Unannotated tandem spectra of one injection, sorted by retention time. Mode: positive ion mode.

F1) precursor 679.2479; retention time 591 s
365.135 | 100%; 337.105 | 44%; 366.139 | 22%; 365.082 | 10%; 365.042 | 6%; 367.144 | 6%; 338.099 | 5%; 115.110 | 4%; 243.110 | 3%; 677.476 | 3%

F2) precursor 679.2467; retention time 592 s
365.136 | 100%; 337.102 | 48%; 366.140 | 17%; 338.106 | 9%; 367.134 | 3%; 339.093 | 2%

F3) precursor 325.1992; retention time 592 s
325.202 | 100%; 215.889 | 5%; 268.993 | 5%; 323.186 | 5%

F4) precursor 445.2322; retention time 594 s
445.226 | 100%; 443.333 | 14%; 205.163 | 10%; 259.137 | 10%; 443.149 | 9%; 389.140 | 8%; 259.041 | 8%; 228.046 | 7%; 391.175 | 7%; 315.115 | 7%; 443.383 | 5%; 389.167 | 5%; 333.098 | 4%

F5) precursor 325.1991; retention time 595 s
325.195 | 100%; 189.027 | 6%; 152.119 | 5%; 306.123 | 4%; 269.137 | 4%; 323.325 | 2%

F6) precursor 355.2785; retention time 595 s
355.281 | 100%; 353.055 | 13%; 295.141 | 12%; 168.122 | 10%; 215.041 | 9%; 230.142 | 8%; 353.367 | 7%; 218.903 | 6%; 303.202 | 5%

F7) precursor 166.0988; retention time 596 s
124.076 | 100%; 125.075 | 81%; 148.091 | 52%

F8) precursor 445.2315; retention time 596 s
443.336 | 100%; 443.299 | 77%; 378.910 | 64%; 177.033 | 55%; 257.225 | 55%; 333.065 | 53%; 315.098 | 47%; 389.162 | 46%; 427.175 | 45%; 259.020 | 25%

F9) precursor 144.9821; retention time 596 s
144.979 | 100%; 121.965 | 87%; 103.956 | 12%; 131.949 | 10%; 123.964 | 8%; 123.091 | 3%

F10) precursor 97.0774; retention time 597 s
97.078 | 100%; 96.050 | 13%

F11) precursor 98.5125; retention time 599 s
87.003 | 100%; 96.014 | 77%; 97.009 | 76%; 90.936 | 54%; 87.989 | 50%; 92.948 | 44%; 87.088 | 13%

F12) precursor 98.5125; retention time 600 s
96.012 | 100%; 91.940 | 52%

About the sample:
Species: Homo sapiens
Instrument: maXis
Run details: treatment: decomposition of donor body outdoors; method: reverse phase C18, positive ESI, maXis II; clinical group: deceased; extract: 80% methanol; material: skin swab
Study: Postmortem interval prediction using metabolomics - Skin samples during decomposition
